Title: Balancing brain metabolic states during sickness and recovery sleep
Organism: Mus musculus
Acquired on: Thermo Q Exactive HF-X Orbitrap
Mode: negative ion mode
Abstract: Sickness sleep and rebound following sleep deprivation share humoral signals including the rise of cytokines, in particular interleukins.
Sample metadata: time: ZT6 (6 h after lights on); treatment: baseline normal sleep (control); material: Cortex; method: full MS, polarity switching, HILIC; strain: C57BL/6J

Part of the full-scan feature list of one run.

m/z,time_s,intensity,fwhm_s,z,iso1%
148.0515,334,6.1e5,5,-,-
145.0518,334,5.5e5,5,-,-
136.0514,334,4.7e5,5,-,-
134.0359,334,4.2e5,5,-,-
82.0410,334,4.2e5,5,-,-
122.0358,334,4.1e5,5,-,-
91.0300,334,3.9e5,8,-,-
133.0518,334,3.5e5,5,-,-
120.0566,334,3.5e5,5,-,-
131.0361,334,3.4e5,5,-,-
150.0671,334,3.3e5,5,-,-
85.0294,335,1.2e6,53,-,-
76.9700,335,5.9e5,8,-,-
87.0451,336,3.8e6,36,-,-
94.9901,336,3.2e5,5,-,-
93.0013,337,9.9e5,106,-,-
166.9935,339,1.3e6,11,-,-
123.0215,339,3.7e5,10,-,-
106.0410,342,3.6e6,5,-,-
107.0362,342,2.9e6,5,-,-
89.0244,342,1.9e6,10,-,-
109.0406,342,1.6e6,5,-,-
121.0518,342,1.3e6,6,-,-
132.0566,342,1.3e6,5,-,-
163.0621,342,9.8e5,5,-,-
82.0410,342,8.4e5,5,-,-
136.0515,342,8.2e5,5,-,-
148.0515,342,7.9e5,5,-,-
134.0359,342,7.3e5,5,-,-
122.0359,342,7.2e5,5,-,-
124.0515,342,5.6e5,5,-,-
150.0671,342,5.4e5,5,-,-
108.0203,342,4.5e5,7,-,-
133.0519,342,4.3e5,6,-,-
120.0566,342,4.3e5,5,-,-
149.0466,342,3.9e5,5,-,-
110.0358,342,3.5e5,5,-,-
138.0671,342,3.3e5,6,-,-
174.9565,342,3.2e5,16,-,-
94.9900,342,3.0e5,6,-,-
95.0250,342,2.8e5,5,-,-
130.0872,345,9.0e5,8,-,-
84.0090,346,1.3e6,25,1,4
80.9168,346,1.2e6,11,-,-
78.9188,346,1.0e6,20,-,-
169.0981,346,8.4e5,104,-,-
140.9192,346,3.6e5,18,-,-
142.9171,346,3.5e5,20,-,-
272.9438,347,8.9e5,25,1,10
270.9459,347,8.8e5,23,-,-
147.0298,347,5.4e5,18,-,-
252.9353,347,2.9e5,18,-,-
123.0215,348,5.0e5,11,-,-
102.0560,349,7.2e5,22,-,-
130.0872,352,4.1e6,6,-,-
199.0376,352,9.7e5,8,-,-
106.0410,353,2.3e6,7,1,4
107.0363,353,1.5e6,5,-,-
132.0566,353,9.8e5,5,-,-
109.0406,353,7.8e5,9,-,-
121.0519,353,6.7e5,5,-,-
163.0626,353,5.9e5,6,-,-
148.0516,353,5.0e5,5,-,-
145.0519,353,4.3e5,6,-,-
133.0519,353,4.2e5,5,-,-
134.0359,353,3.7e5,5,-,-
136.0515,353,3.6e5,8,-,-
177.0781,353,3.6e5,7,-,-
147.0676,353,3.4e5,6,-,-
122.0359,353,3.3e5,5,-,-
120.0566,353,3.1e5,9,-,-
118.0410,353,2.9e5,5,-,-
143.1076,354,3.7e6,34,-,-
76.9700,354,6.5e5,14,-,-
132.0301,354,3.7e5,26,-,-
96.9695,355,2.0e6,26,-,-
173.0090,357,7.9e5,14,-,-
115.0399,358,9.7e5,19,-,-
95.9801,358,7.9e5,24,-,-
172.9578,358,6.0e5,68,-,-
93.0345,360,4.6e6,51,-,-
128.0352,360,4.2e6,43,-,-
89.0244,360,1.7e6,26,-,-
166.9936,360,1.5e6,25,-,-
169.0981,360,9.8e5,49,1,12
174.9566,360,5.5e5,18,-,-
80.9167,360,5.0e5,5,-,-
155.0461,360,3.4e5,20,-,-
258.9209,360,3.1e5,68,-,-
219.1753,361,4.2e6,49,-,-
138.0195,361,4.1e6,34,-,-
73.0294,361,2.7e6,16,-,-
123.0215,361,6.2e5,10,-,-
136.1010,361,4.9e5,11,-,-
254.0153,361,4.9e5,35,-,-
74.9907,361,3.1e5,312,-,-
107.0362,364,1.2e6,5,-,-
132.0565,364,7.3e5,5,-,-
145.0518,364,3.4e5,5,-,-
148.0515,364,3.4e5,5,-,-
136.0514,364,2.9e5,6,-,-
101.0607,365,4.6e6,34,-,-
129.0920,365,2.7e6,15,-,-
267.0733,366,2.0e6,3,-,-
173.0090,366,1.1e6,11,-,-
95.9800,366,8.7e5,8,-,-
123.0215,366,6.3e5,7,-,-
283.2641,369,1.5e6,106,-,-
219.1753,370,3.9e6,12,-,-
143.1076,370,3.5e6,5,-,-
107.0362,370,1.3e6,5,-,-
106.0409,370,1.2e6,5,-,-
132.0566,370,7.7e5,6,-,-
121.0518,370,5.9e5,15,-,-
148.0515,370,4.9e5,6,-,-
136.0515,370,4.0e5,7,-,-
145.0518,370,3.8e5,10,-,-
123.0215,371,6.1e5,9,-,-
129.0920,373,2.7e6,5,-,-
76.9700,373,8.2e5,24,-,-
87.0087,373,7.7e5,10,-,-
152.9957,374,1.3e6,8,-,-
112.9855,374,7.7e5,14,-,-
173.0090,375,1.3e6,7,-,-
350.1091,375,3.0e5,20,-,-
135.0312,378,3.7e6,12,1,6
89.0244,378,1.6e6,12,-,-
84.0090,378,1.3e6,17,-,-
147.0298,378,1.2e6,24,-,-
535.1543,378,7.5e5,11,1,28
391.0646,378,7.3e5,23,1,16
96.9773,378,6.2e5,96,-,-
268.0708,378,6.0e5,14,1,14
449.0244,378,4.7e5,15,-,-
66.7692,378,4.4e5,11,-,-
66.7697,378,3.4e5,11,-,-
543.1401,378,2.8e5,9,-,-
143.1076,379,3.6e6,24,-,-
73.0294,379,2.7e6,26,-,-
170.9968,379,1.5e6,33,-,-
478.1612,379,1.1e6,15,1,19
94.9901,379,3.3e5,11,-,-
557.1362,379,2.9e5,10,-,-
289.0554,379,2.9e5,16,-,-
174.9565,380,8.0e5,16,-,-
93.0345,381,4.5e6,42,-,-
219.1753,381,3.8e6,19,-,-
107.0362,381,2.7e6,6,-,-
106.0409,381,2.4e6,5,-,-
132.0566,381,1.9e6,7,-,-
121.0518,381,1.3e6,6,-,-
111.0087,381,9.5e5,89,-,-
93.0012,381,9.1e5,8,-,-
109.0406,381,8.6e5,6,-,-
102.0559,381,8.5e5,27,-,-
148.0515,381,8.2e5,7,-,-
171.0668,381,6.6e5,5,-,-
135.0662,381,6.0e5,5,-,-
78.9590,381,5.6e5,11,-,-
134.0359,381,5.3e5,6,-,-
136.0514,381,5.3e5,6,-,-
157.0512,381,4.8e5,5,-,-
159.0669,381,4.6e5,5,-,-
122.0359,381,4.6e5,7,-,-
105.0192,381,4.1e5,34,-,-
173.0828,381,4.0e5,6,-,-
108.0202,381,4.0e5,5,-,-
120.0566,381,3.9e5,7,-,-
118.0410,381,3.9e5,8,-,-
82.0410,381,3.5e5,7,-,-
150.0671,381,3.5e5,8,-,-
189.0777,381,3.3e5,6,-,-
138.0195,382,4.1e6,42,-,-
87.0451,382,3.9e6,59,-,-
95.9801,382,1.0e6,18,-,-
147.0298,383,1.5e6,6,-,-
85.0294,383,9.7e5,10,-,-
87.0087,383,9.5e5,10,-,-
174.9565,384,8.6e5,5,-,-
129.0920,386,2.6e6,28,-,-
152.9957,386,1.7e6,16,1,4
115.0399,386,1.0e6,32,-,-
390.1339,386,9.0e5,9,1,14
123.0215,386,6.0e5,15,-,-
76.9700,387,9.3e5,26,-,-
163.0611,387,9.0e5,6,1,10
102.0559,387,7.7e5,7,-,-
94.9901,388,3.9e5,8,-,-
98.9667,388,3.8e5,6,-,-
128.0352,389,4.5e6,26,-,-
112.9862,389,6.9e5,7,-,-
208.9344,389,4.7e5,5,-,-
96.9696,390,4.0e6,9,-,-
148.0437,390,2.9e6,11,1,5
95.9801,390,1.1e6,17,-,-
174.9565,390,9.7e5,6,-,-
173.0566,390,5.2e5,15,-,-
208.9857,391,8.2e5,6,-,-
196.0647,391,5.4e5,5,-,-
84.0090,392,1.3e6,17,-,-
